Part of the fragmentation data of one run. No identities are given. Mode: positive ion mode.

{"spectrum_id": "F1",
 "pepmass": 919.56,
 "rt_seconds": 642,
 "msms": [[459.217, 67], [476.259, 192], [477.270, 65], [485.234, 203], [503.244, 328], [504.250, 150], [513.228, 126], [515.245, 281], [531.239, 999], [532.243, 215], [541.224, 87], [559.234, 475], [560.235, 103], [591.261, 449], [592.264, 103], [599.261, 66], [627.257, 74], [659.284, 97]]}

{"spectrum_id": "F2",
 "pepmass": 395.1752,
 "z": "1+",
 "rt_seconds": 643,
 "msms": [[57.071, 44], [69.070, 17], [81.070, 32], [85.065, 13], [96.081, 18], [98.097, 999], [99.100, 26], [109.101, 15], [121.101, 16], [147.117, 14], [161.133, 14], [173.132, 14], [182.154, 168], [213.164, 13], [294.090, 15], [311.117, 485], [312.121, 35], [395.175, 32]]}

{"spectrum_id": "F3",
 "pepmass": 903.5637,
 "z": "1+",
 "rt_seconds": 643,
 "msms": [[459.216, 281], [460.225, 999], [461.232, 343], [473.236, 214], [492.252, 642], [505.221, 288], [515.242, 181], [519.239, 591], [520.243, 301], [531.237, 294], [533.259, 233], [547.276, 244], [575.267, 203], [591.257, 193], [593.272, 187], [606.282, 141], [635.286, 243], [825.527, 189]]}

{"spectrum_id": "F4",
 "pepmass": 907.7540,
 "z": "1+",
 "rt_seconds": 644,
 "msms": [[67.055, 77], [81.070, 102], [95.086, 85], [105.070, 78], [107.086, 70], [109.102, 78], [147.117, 71], [193.122, 67], [194.126, 80], [331.189, 70], [432.772, 59], [470.216, 61], [553.215, 57], [646.466, 57], [678.734, 60], [768.025, 55], [872.278, 70], [907.751, 999]]}

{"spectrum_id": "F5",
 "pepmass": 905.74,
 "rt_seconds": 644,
 "msms": [[81.070, 141], [93.070, 158], [107.086, 183], [329.173, 285], [381.277, 280], [449.338, 227], [460.223, 249], [462.236, 280], [493.259, 156], [505.222, 204], [516.249, 132], [517.402, 278], [520.242, 214], [533.248, 160], [539.230, 150], [540.234, 275], [782.731, 131], [905.737, 999]]}

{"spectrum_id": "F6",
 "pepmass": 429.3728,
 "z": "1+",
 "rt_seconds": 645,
 "msms": [[57.071, 177], [69.070, 42], [71.086, 142], [81.070, 59], [83.086, 36], [85.102, 89], [95.086, 77], [109.101, 36], [149.096, 102], [163.112, 144], [164.083, 70], [165.091, 999], [175.112, 57], [177.091, 122], [191.106, 149], [205.122, 150], [219.137, 52], [311.296, 62]]}

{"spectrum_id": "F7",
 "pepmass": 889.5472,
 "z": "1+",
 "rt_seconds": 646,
 "msms": [[69.070, 42], [83.086, 43], [487.213, 125], [505.222, 174], [506.225, 36], [515.207, 44], [517.223, 184], [518.226, 22], [523.233, 47], [533.218, 999], [534.219, 203], [543.201, 50], [551.229, 78], [552.232, 45], [561.213, 220], [562.214, 40], [593.237, 175], [611.248, 52]]}

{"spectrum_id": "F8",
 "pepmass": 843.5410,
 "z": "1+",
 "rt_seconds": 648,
 "msms": [[65.974, 17], [69.070, 31], [81.070, 12], [83.086, 11], [95.086, 11], [475.250, 24], [477.264, 56], [491.206, 72], [492.213, 47], [493.258, 25], [501.230, 22], [503.244, 999], [504.247, 213], [521.255, 280], [522.256, 61], [537.252, 56], [565.244, 310], [566.247, 64]]}

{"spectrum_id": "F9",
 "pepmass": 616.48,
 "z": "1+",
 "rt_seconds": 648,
 "msms": [[81.070, 26], [95.086, 28], [109.102, 24], [121.101, 12], [207.099, 999], [208.102, 127], [209.114, 54]]}

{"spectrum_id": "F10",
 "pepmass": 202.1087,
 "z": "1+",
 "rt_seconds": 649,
 "msms": [[68.050, 11], [79.030, 50], [93.045, 69], [95.061, 20], [111.056, 10], [114.956, 24], [119.061, 39], [120.056, 176], [121.064, 44], [134.071, 29], [145.101, 26], [159.117, 21], [161.082, 999], [162.087, 48], [175.098, 21], [179.093, 44], [202.109, 127]]}

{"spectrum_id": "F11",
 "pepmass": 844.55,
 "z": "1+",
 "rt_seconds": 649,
 "msms": [[69.070, 39], [81.070, 28], [83.086, 25], [107.086, 24], [420.230, 23], [477.267, 46], [478.267, 22], [491.207, 84], [492.212, 75], [503.244, 999], [504.247, 525], [505.251, 44], [521.255, 284], [522.259, 141], [537.252, 63], [538.251, 26], [565.245, 297], [566.247, 161]]}

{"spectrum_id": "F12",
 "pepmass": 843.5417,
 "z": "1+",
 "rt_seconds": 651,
 "msms": [[69.070, 26], [71.086, 14], [83.086, 15], [475.250, 20], [477.265, 52], [491.206, 84], [492.213, 53], [493.265, 30], [501.226, 23], [502.235, 17], [503.244, 999], [504.247, 206], [505.223, 16], [521.255, 306], [522.258, 55], [537.250, 54], [565.244, 361], [566.246, 80]]}

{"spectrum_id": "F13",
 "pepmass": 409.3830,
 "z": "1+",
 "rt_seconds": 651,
 "msms": [[69.070, 226], [81.070, 435], [93.070, 144], [95.086, 999], [107.086, 269], [109.101, 795], [111.117, 169], [119.086, 139], [121.101, 447], [123.117, 408], [135.117, 292], [137.132, 300], [147.117, 177], [149.132, 256], [177.163, 161], [189.164, 157], [203.180, 232], [217.195, 165]]}

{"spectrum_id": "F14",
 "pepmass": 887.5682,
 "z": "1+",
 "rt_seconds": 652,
 "msms": [[459.217, 424], [460.223, 163], [461.234, 121], [473.234, 328], [487.251, 174], [515.244, 240], [517.261, 164], [533.255, 808], [534.259, 187], [547.272, 177], [575.266, 395], [592.267, 260], [593.276, 999], [594.278, 175], [809.537, 256], [827.547, 983], [828.550, 362], [887.567, 825]]}

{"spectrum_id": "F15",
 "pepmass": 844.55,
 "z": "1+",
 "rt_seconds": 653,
 "msms": [[64.078, 61], [69.071, 36], [81.070, 24], [83.086, 24], [477.265, 52], [478.268, 30], [491.205, 74], [492.213, 81], [502.232, 24], [503.244, 999], [504.247, 519], [505.250, 50], [521.255, 293], [522.257, 164], [537.250, 52], [538.254, 29], [565.245, 314], [566.247, 166]]}

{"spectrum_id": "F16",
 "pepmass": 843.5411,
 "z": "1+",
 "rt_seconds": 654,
 "msms": [[69.070, 30], [81.070, 22], [95.086, 17], [107.086, 10], [475.251, 22], [477.267, 48], [491.208, 65], [492.215, 51], [493.258, 29], [502.236, 22], [503.244, 999], [504.247, 171], [505.225, 21], [521.255, 278], [522.259, 48], [537.249, 59], [565.245, 310], [566.248, 67]]}

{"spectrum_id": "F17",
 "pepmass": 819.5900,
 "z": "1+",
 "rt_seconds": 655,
 "msms": [[69.071, 18], [81.070, 41], [95.086, 22], [107.086, 32], [109.101, 31], [119.085, 19], [135.080, 19], [175.036, 58], [187.036, 999], [188.041, 40], [242.954, 18], [283.203, 175], [310.153, 25], [351.265, 161], [423.271, 69], [655.435, 24], [655.542, 558], [656.544, 124]]}

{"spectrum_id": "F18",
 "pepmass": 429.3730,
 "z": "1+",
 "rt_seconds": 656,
 "msms": [[57.071, 161], [69.070, 45], [71.086, 154], [81.070, 73], [85.102, 65], [95.086, 81], [109.101, 46], [149.096, 105], [163.112, 144], [164.083, 55], [165.091, 999], [166.094, 51], [175.112, 62], [177.091, 131], [191.106, 139], [205.122, 144], [219.138, 53], [311.296, 69]]}

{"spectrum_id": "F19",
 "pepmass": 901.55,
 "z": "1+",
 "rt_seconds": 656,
 "msms": [[69.071, 45], [473.194, 44], [499.213, 238], [500.223, 44], [501.239, 42], [517.224, 234], [518.229, 63], [527.208, 58], [529.224, 244], [530.227, 51], [535.236, 57], [545.219, 999], [546.222, 224], [555.205, 76], [563.229, 50], [573.214, 280], [574.216, 64], [605.240, 118]]}

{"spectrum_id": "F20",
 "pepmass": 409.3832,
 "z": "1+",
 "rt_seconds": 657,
 "msms": [[69.070, 308], [81.070, 441], [83.086, 207], [95.086, 999], [107.086, 289], [109.102, 934], [111.117, 205], [121.101, 417], [123.117, 472], [135.117, 284], [137.133, 392], [147.117, 215], [149.132, 361], [161.132, 185], [163.148, 191], [191.180, 183], [203.180, 217], [217.195, 215]]}

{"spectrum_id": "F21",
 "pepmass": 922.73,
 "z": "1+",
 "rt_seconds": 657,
 "msms": [[81.070, 46], [108.055, 73], [160.086, 42], [191.105, 37], [245.151, 236], [246.155, 43], [261.146, 41], [313.214, 77], [327.230, 39], [329.210, 45], [381.277, 45], [551.206, 999], [551.407, 38], [569.216, 42], [595.196, 184], [645.230, 88], [890.698, 73], [922.739, 310]]}

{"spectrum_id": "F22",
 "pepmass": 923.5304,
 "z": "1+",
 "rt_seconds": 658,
 "msms": [[81.070, 44], [245.151, 49], [523.212, 31], [525.228, 31], [547.232, 32], [551.205, 999], [551.400, 39], [552.208, 226], [569.217, 60], [572.199, 15], [585.211, 68], [586.214, 48], [595.194, 235], [596.199, 35], [601.241, 67], [627.217, 47], [645.232, 85], [904.708, 15]]}

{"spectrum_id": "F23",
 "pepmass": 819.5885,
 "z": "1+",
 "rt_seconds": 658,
 "msms": [[81.070, 72], [95.086, 35], [109.102, 34], [119.086, 25], [133.101, 23], [135.081, 23], [175.037, 24], [187.036, 999], [188.043, 99], [189.052, 31], [351.265, 115], [419.327, 201], [420.333, 31], [423.267, 32], [487.392, 36], [623.510, 22], [655.543, 599], [656.542, 116]]}

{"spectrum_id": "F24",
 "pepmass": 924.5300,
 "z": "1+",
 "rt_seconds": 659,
 "msms": [[81.070, 38], [93.070, 32], [523.208, 36], [524.214, 31], [547.230, 30], [551.206, 999], [552.209, 555], [553.205, 50], [569.215, 76], [570.217, 31], [585.213, 51], [586.215, 61], [595.195, 210], [596.198, 118], [601.240, 54], [628.225, 31], [645.231, 61], [646.237, 51]]}

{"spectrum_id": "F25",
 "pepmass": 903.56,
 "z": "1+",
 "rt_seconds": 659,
 "msms": [[69.070, 67], [499.212, 171], [500.217, 270], [501.228, 83], [517.223, 156], [518.227, 238], [519.234, 101], [529.222, 166], [530.226, 240], [531.233, 98], [545.218, 561], [546.221, 999], [547.222, 299], [556.205, 79], [573.212, 141], [574.216, 266], [575.215, 88], [606.239, 124]]}

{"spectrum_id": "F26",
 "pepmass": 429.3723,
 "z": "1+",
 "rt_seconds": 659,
 "msms": [[57.071, 168], [69.070, 40], [71.086, 136], [81.070, 54], [85.101, 85], [95.086, 64], [109.101, 43], [149.096, 118], [163.111, 125], [164.083, 92], [165.091, 999], [166.094, 54], [175.112, 49], [177.091, 128], [191.106, 108], [205.122, 123], [219.138, 53], [311.294, 59]]}

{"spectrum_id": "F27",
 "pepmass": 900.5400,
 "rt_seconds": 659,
 "msms": [[69.070, 41], [471.217, 24], [473.193, 45], [499.212, 225], [500.180, 25], [501.234, 39], [516.215, 30], [517.223, 267], [527.207, 53], [529.223, 239], [535.235, 52], [545.218, 999], [555.202, 81], [561.212, 65], [562.219, 38], [563.228, 49], [573.213, 279], [605.239, 133]]}

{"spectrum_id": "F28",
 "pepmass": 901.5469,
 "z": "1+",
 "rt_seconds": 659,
 "msms": [[69.070, 43], [473.192, 44], [499.213, 232], [500.222, 48], [501.237, 38], [517.223, 231], [518.227, 56], [527.208, 49], [529.223, 242], [530.227, 52], [535.235, 58], [545.218, 999], [546.221, 211], [555.203, 87], [563.228, 43], [573.213, 282], [574.216, 64], [605.239, 125]]}

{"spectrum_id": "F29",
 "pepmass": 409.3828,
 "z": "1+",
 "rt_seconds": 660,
 "msms": [[69.070, 233], [81.070, 440], [95.086, 987], [107.086, 358], [109.101, 999], [111.117, 206], [121.101, 517], [123.117, 401], [133.101, 197], [135.117, 318], [137.132, 289], [147.117, 202], [149.132, 277], [161.132, 268], [163.148, 241], [191.179, 240], [203.179, 344], [217.195, 229]]}

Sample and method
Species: Euphorbiaceae
Mass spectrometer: Q-Exactive Plus
Study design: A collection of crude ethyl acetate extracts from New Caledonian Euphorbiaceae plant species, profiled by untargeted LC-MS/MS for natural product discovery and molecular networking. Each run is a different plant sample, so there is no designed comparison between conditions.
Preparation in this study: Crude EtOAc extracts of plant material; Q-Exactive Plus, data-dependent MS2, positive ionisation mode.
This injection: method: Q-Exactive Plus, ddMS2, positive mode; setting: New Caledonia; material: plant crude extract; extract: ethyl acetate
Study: New Caledonian Euphorbiaceae part1
Tags: euphorbiaceae, new-caledonia
